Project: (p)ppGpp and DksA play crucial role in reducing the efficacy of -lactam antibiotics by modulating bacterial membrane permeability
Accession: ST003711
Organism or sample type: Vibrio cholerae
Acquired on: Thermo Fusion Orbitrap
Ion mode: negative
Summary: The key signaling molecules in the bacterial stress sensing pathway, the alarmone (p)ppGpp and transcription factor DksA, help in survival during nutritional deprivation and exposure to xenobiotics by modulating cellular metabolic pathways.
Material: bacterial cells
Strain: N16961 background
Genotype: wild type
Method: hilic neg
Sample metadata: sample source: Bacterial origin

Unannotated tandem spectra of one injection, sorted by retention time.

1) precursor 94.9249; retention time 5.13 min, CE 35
54.534 88, 57.087 100, 60.413 90, 69.132 100

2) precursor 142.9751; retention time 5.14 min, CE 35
59.013 100

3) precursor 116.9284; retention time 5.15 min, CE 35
59.013 3, 73.029 100, 99.008 6, 99.925 10, 116.928 7

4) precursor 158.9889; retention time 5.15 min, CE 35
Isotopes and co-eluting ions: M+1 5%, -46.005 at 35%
59.014 100, 60.017 3, 61.018 4

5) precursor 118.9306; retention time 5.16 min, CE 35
59.014 100

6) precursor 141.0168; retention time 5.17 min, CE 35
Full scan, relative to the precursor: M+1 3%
59.014 100

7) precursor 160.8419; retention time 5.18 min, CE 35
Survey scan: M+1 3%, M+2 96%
59.013 16, 67.832 9, 78.910 10, 85.219 9, 97.513 10, 160.842 100

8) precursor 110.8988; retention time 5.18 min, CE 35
66.004 100, 70.900 90, 75.950 90

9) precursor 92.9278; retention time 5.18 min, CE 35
54.601 26, 65.014 100, 71.152 27, 74.262 27, 82.040 35, 82.675 28

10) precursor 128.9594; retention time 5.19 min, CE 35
56.392 97, 57.034 81, 59.857 81, 70.682 86, 92.613 89, 93.250 80, 94.435 79, 96.268 100, 114.200 82

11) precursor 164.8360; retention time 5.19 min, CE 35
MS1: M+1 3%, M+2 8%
55.033 21, 60.056 21, 60.910 19, 70.054 20, 121.029 26, 127.025 22, 155.904 22, 164.836 100

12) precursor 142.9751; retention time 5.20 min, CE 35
59.014 100

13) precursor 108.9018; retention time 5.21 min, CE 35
51.586 91, 55.033 84, 55.439 80, 57.478 83, 59.799 86, 65.215 85, 69.889 88, 85.380 85, 107.208 100

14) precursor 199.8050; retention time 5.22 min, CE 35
61.988 16, 79.941 10, 94.047 10, 162.839 100, 164.065 9, 164.836 69, 199.804 52

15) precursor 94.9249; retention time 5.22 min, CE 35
52.950 81, 53.071 73, 54.954 66, 56.990 71, 60.978 82, 67.920 93, 69.988 73, 70.005 90, 76.084 78, 77.012 100
81.021 80, 84.969 79, 92.060 71, 93.061 100

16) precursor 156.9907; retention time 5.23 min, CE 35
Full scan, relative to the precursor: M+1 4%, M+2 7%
59.014 100

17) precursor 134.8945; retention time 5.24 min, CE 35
59.013 13, 68.939 10, 92.025 12, 99.925 32, 106.968 13, 107.036 18, 134.894 100

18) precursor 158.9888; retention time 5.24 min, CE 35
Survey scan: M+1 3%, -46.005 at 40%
59.014 100, 60.017 3, 61.018 5

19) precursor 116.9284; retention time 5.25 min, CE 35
73.029 100, 99.008 7, 99.925 3

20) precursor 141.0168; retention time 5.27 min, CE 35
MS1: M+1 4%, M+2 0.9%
59.014 100

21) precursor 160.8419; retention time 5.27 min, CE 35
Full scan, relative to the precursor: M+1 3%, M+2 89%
59.013 43, 61.074 16, 112.079 20, 118.902 19, 128.035 18, 160.842 100

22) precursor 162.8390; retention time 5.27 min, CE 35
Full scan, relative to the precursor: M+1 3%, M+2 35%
55.907 16, 57.082 14, 113.974 13, 162.839 100

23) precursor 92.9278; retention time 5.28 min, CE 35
59.111 47, 62.335 53, 65.014 100, 75.033 44, 83.479 46, 87.474 43

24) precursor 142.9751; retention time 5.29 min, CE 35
59.014 100

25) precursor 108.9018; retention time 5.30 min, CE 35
60.307 92, 60.629 97, 83.649 96, 93.697 100, 102.247 98, 102.310 100

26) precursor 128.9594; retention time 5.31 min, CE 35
54.710 86, 60.631 100, 64.680 86, 66.004 85, 66.308 89, 96.519 81, 97.216 97, 97.768 92, 112.780 96, 113.130 89

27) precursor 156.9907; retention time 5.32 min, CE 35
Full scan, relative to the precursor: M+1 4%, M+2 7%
59.014 100

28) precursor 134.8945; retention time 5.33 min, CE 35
59.013 19, 59.025 14, 92.025 13, 99.925 20, 134.894 100

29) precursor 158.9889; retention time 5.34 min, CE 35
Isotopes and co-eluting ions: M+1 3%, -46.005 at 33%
59.014 100, 60.017 2, 61.018 6

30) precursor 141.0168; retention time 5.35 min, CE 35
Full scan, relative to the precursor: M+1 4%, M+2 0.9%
59.014 100

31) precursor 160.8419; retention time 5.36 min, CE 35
52.892 3, 59.013 6, 71.867 3, 73.583 3, 76.868 3, 136.291 3, 160.842 100

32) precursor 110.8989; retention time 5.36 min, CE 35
57.291 77, 63.786 84, 64.474 79, 67.386 74, 68.835 77, 72.717 75, 91.352 78, 92.092 80, 93.340 96, 93.723 100

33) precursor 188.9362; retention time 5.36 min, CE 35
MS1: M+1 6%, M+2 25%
53.993 37, 59.013 100, 115.003 65, 131.059 38, 143.107 36, 172.961 42

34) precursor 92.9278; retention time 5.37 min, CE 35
58.440 53, 59.013 81, 65.014 100

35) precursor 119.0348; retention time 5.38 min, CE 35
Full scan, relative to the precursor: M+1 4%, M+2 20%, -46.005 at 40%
59.014 100

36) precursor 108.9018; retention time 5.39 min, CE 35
50.153 90, 56.934 75, 67.877 100, 72.925 98, 75.700 84, 82.105 83, 86.544 89

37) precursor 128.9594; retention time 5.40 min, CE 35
57.572 83, 73.008 80, 77.011 100, 85.108 72, 93.484 83, 93.834 79, 113.159 90

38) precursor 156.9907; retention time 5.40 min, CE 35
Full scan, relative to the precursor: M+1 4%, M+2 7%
59.014 100

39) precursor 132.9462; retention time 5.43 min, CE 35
51.384 24, 52.474 24, 54.496 24, 59.013 100, 60.646 24, 63.198 26, 72.678 28, 119.194 30, 126.856 24

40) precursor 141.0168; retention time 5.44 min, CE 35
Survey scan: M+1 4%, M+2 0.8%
59.013 100

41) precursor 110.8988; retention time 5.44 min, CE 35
57.445 100, 58.084 86, 68.637 97, 71.524 95

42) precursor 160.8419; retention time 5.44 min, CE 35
52.026 23, 52.054 23, 59.013 59, 60.017 22, 71.013 69, 71.015 21, 85.029 36, 121.042 21, 131.974 21, 160.842 100

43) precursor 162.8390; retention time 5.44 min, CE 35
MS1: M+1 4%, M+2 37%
60.021 35, 61.086 34, 61.988 52, 122.971 36, 162.839 100

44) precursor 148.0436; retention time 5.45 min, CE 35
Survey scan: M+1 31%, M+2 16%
72.941 52, 73.930 59, 107.988 52, 129.019 100

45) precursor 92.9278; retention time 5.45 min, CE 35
59.013 56, 65.014 100, 70.924 38

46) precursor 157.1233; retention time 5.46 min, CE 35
59.014 100

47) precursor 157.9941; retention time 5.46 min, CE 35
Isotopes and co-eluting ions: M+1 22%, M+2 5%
59.013 100, 60.017 35, 149.973 3, 149.980 2

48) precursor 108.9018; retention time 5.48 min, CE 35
51.154 85, 52.163 96, 52.750 86, 54.664 85, 64.353 89, 75.337 85, 79.143 89, 81.299 95, 87.835 81, 95.069 100

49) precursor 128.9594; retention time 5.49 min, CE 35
57.034 68, 63.996 62, 85.029 100, 101.024 62, 104.112 55, 111.915 64

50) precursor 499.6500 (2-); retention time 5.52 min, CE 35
51.278 5, 78.959 100, 93.718 6, 96.969 9, 102.650 6, 108.902 6, 134.047 46, 158.925 13, 211.002 6, 272.957 10
280.040 5, 315.022 9, 339.078 18, 357.088 9, 382.549 40, 383.053 7, 686.141 13, 768.259 5

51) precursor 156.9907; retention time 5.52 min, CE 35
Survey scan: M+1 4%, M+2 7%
59.014 100

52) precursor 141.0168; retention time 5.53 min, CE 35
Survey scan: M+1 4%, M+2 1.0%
59.014 100

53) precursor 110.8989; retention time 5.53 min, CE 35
55.464 86, 63.170 90, 85.442 94, 98.857 100

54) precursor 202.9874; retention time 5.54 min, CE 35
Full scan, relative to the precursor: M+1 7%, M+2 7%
59.014 100, 66.218 14, 74.838 14, 143.107 52, 165.372 15, 173.544 28, 174.992 67

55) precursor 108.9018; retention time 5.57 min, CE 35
76.725 99, 77.234 93, 99.180 92, 102.534 100

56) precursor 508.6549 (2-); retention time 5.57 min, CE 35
60.159 5, 78.959 100, 96.969 6, 108.902 5, 134.047 30, 158.925 13, 161.073 5, 191.379 5, 211.001 6, 231.465 5
315.024 10, 339.079 10, 357.088 10, 382.549 27, 408.011 10, 419.044 10, 686.141 18, 938.353 6

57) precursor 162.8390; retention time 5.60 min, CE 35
57.978 48, 61.988 67, 86.985 55, 162.839 100

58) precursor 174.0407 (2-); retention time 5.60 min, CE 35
58.030 38, 58.031 8, 59.013 14, 67.245 5, 69.181 5, 70.029 6, 71.013 6, 87.120 5, 88.040 100, 112.040 7
114.019 7, 115.003 5, 130.050 14, 171.337 5, 174.040 14, 215.047 5, 217.000 5, 222.447 6

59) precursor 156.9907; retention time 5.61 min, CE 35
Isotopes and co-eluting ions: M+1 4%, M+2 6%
59.014 100

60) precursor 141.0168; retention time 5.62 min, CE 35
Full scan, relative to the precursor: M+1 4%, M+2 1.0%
59.014 100

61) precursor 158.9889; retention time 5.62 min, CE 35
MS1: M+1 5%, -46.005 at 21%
59.014 100, 60.017 2, 61.018 6

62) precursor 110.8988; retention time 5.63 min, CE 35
52.060 80, 52.182 82, 72.462 81, 76.240 78, 93.353 83, 108.548 100

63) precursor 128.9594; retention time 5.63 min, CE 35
51.792 88, 57.928 82, 60.624 88, 66.014 91, 69.153 84, 73.275 84, 75.402 100, 85.029 95, 85.356 91, 100.769 93
110.538 89

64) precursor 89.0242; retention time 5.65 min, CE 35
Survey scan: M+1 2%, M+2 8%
57.993 21, 59.013 30, 69.089 23, 80.050 25, 89.024 100

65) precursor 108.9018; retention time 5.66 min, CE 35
53.270 100, 68.410 94, 78.761 97, 82.088 93

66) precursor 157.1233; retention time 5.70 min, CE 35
59.014 100

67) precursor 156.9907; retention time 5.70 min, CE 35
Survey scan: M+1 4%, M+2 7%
59.014 100

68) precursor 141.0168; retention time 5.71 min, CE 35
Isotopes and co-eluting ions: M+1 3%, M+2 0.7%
59.014 100

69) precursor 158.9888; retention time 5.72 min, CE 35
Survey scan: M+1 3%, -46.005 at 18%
59.014 100, 60.017 3, 61.018 6

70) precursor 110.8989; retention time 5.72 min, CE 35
65.647 79, 82.532 91, 91.677 79, 105.545 100

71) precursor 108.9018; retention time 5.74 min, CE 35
50.393 100, 63.050 96, 71.567 93

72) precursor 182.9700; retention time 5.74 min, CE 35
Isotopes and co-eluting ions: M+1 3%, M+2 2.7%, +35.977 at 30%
60.617 22, 62.271 20, 66.864 20, 69.791 26, 78.391 22, 120.344 20, 125.974 21, 159.149 24, 173.554 100, 179.654 23

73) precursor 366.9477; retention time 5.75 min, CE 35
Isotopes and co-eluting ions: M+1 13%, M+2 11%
89.013 54, 101.024 100, 108.901 56, 115.141 41, 145.014 61, 189.008 46, 290.033 47, 313.714 45

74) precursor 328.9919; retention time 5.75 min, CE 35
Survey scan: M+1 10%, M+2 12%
58.953 64, 101.024 100, 168.857 66, 230.134 62, 255.933 69
